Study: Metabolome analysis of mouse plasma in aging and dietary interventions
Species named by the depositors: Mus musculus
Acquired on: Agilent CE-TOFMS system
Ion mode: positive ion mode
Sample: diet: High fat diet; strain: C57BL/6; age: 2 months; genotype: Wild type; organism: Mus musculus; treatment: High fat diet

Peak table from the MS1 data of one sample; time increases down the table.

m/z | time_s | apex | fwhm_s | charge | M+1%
164.984 | 1109 | 2.5e3 | 106 | - | -
116.996 | 1110 | 5.5e3 | 13 | - | -
93.053 | 1110 | 3.5e3 | 15 | - | -
385.291 | 1111 | 2.4e3 | 17 | - | -
51.106 | 1112 | 2.5e3 | 68 | - | -
84.077 | 1112 | 2.3e3 | 108 | - | -
93.049 | 1114 | 3.2e3 | 8 | - | -
66.568 | 1115 | 5.0e3 | 5 | - | -
68.072 | 1115 | 3.1e3 | 7 | - | -
66.992 | 1116 | 3.4e3 | 7 | - | -
100.076 | 1117 | 4.7e3 | 1670 | - | -
153.031 | 1117 | 7.2e3 | 13 | - | -
66.709 | 1117 | 4.5e3 | 5 | - | -
297.239 | 1118 | 3.1e3 | 15 | - | -
67.161 | 1119 | 4.0e3 | 9 | - | -
66.024 | 1120 | 8.9e3 | 30 | - | -
65.996 | 1120 | 8.8e3 | 7 | - | -
425.213 | 1121 | 6.3e3 | 7 | - | -
67.002 | 1121 | 3.1e3 | 8 | - | -
66.230 | 1121 | 8.2e3 | 5 | - | -
68.080 | 1121 | 2.7e3 | 8 | - | -
67.503 | 1122 | 2.2e3 | 5 | - | -
69.056 | 1123 | 7.9e3 | 935 | 1 | 12
147.041 | 1123 | 3.6e3 | 19 | - | -
75.081 | 1124 | 6.0e3 | 116 | - | -
204.032 | 1124 | 3.5e3 | 7 | - | -
66.568 | 1125 | 4.8e3 | 8 | - | -
107.069 | 1125 | 3.3e3 | 10 | - | -
67.285 | 1126 | 2.7e3 | 7 | - | -
67.389 | 1126 | 2.7e3 | 6 | - | -
297.245 | 1128 | 2.5e3 | 11 | - | -
267.228 | 1128 | 2.3e3 | 7 | - | -
425.219 | 1129 | 6.7e3 | 15 | - | -
93.053 | 1129 | 3.2e3 | 9 | - | -
66.507 | 1130 | 5.3e3 | 4 | - | -
66.836 | 1130 | 3.6e3 | 4 | - | -
116.991 | 1131 | 5.8e3 | 5 | - | -
111.991 | 1131 | 2.2e3 | 5 | - | -
67.351 | 1132 | 2.5e3 | 5 | - | -
153.035 | 1133 | 6.6e3 | 11 | - | -
